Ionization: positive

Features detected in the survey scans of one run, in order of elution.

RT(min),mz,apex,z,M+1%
17.86,255.909,2.3e1,-,-
17.87,155.975,3.1e1,-,-
17.87,178.989,2.7e1,-,-
17.87,124.955,2.3e1,-,-
17.88,422.787,1.7e1,-,-
17.88,474.740,1.5e1,-,-
17.88,448.753,1.0e1,-,-
17.88,239.889,6.4e1,-,-
17.88,398.753,2.4e1,-,-
17.89,294.859,5.7e1,-,-
17.89,145.929,4.9e1,-,-
17.90,174.957,4.7e1,-,-
17.90,110.519,3.6e1,-,-
17.90,153.003,2.9e1,-,-
17.90,163.993,2.7e1,-,-
17.90,141.001,2.0e1,-,-
17.90,136.460,1.4e1,-,-
17.91,259.882,5.1e1,-,-
17.91,363.783,3.6e1,-,-
17.91,129.957,3.0e1,-,-
17.92,117.939,3.2e1,-,-
17.92,361.789,1.8e1,-,-
17.93,112.958,7.1e1,-,-
17.93,453.780,5.8e1,-,-
17.93,408.782,5.4e1,-,-
17.93,110.517,4.3e1,-,-
17.93,109.020,2.5e1,-,-
17.93,112.517,1.2e1,-,-
17.94,149.953,6.3e1,-,-
17.94,171.991,6.2e1,-,-
17.94,113.013,1.3e1,-,-
17.94,414.748,6.2e1,-,-
17.94,578.646,2.7e1,-,-
17.95,146.977,3.5e1,-,-
17.95,211.918,1.5e1,-,-
17.95,148.471,1.4e1,-,-
17.96,310.849,5.5e1,-,-
17.96,308.863,1.5e1,-,-
17.96,206.924,1.2e1,-,-
17.96,557.686,1.1e1,-,-
17.97,338.840,6.9e1,-,-
17.97,173.945,1.8e1,-,-
17.98,165.445,5.1e1,-,-
17.98,309.840,3.3e1,-,-
17.98,387.824,2.2e1,-,-
17.98,654.630,2.1e1,-,-
17.98,153.947,2.1e1,-,-
17.98,125.967,2.1e1,-,-
17.98,174.455,9.7e0,-,-
17.99,145.931,3.4e1,-,-
17.99,383.814,2.4e1,-,-
17.99,572.689,2.4e1,-,-
17.99,152.995,2.2e1,-,-
17.99,379.858,1.7e1,-,-
17.99,122.963,1.5e1,-,-
17.99,386.825,5.4e1,-,-
17.99,410.765,3.3e1,-,-
17.99,356.841,1.2e1,-,-
17.99,377.784,1.1e1,-,-
18.00,210.924,6.2e1,1,20
18.00,185.961,5.8e1,-,-
18.00,143.959,3.5e1,-,-
18.00,125.469,2.8e1,-,-
18.00,127.453,1.7e1,-,-
18.00,225.895,1.7e1,-,-
18.00,369.744,1.7e1,-,-
18.00,174.948,1.3e1,-,-
18.01,303.882,4.5e1,-,-
18.01,133.971,2.6e1,-,-
18.01,270.883,1.7e1,-,-
18.01,242.876,1.4e1,-,-
18.02,310.845,6.4e1,-,-
18.02,275.884,3.5e1,-,-
18.02,410.773,3.2e1,-,-
18.02,185.917,2.6e1,-,-
18.02,134.472,2.0e1,-,-
18.02,137.989,2.0e1,-,-
18.02,241.394,1.9e1,-,-
18.02,427.778,1.8e1,-,-
18.02,206.429,1.8e1,-,-
18.02,466.715,1.2e1,-,-
18.03,293.849,6.7e1,-,-
18.03,172.957,2.0e1,-,-
18.03,299.846,1.8e1,-,-
18.04,531.743,2.3e1,-,-
18.05,414.743,5.5e1,-,-
18.05,145.978,1.9e1,-,-
18.05,308.851,1.7e1,-,-
18.05,579.642,1.6e1,-,-
18.05,475.757,1.5e1,-,-
18.05,194.916,1.3e1,-,-
18.05,654.614,1.0e1,-,-
18.05,165.448,6.2e1,-,-
18.05,263.861,2.9e1,-,-
18.05,607.658,2.2e1,-,-
18.05,136.458,1.9e1,-,-
18.05,445.742,1.8e1,-,-
18.05,277.858,1.6e1,-,-
18.06,338.847,5.3e1,-,-
18.07,386.831,4.4e1,-,-
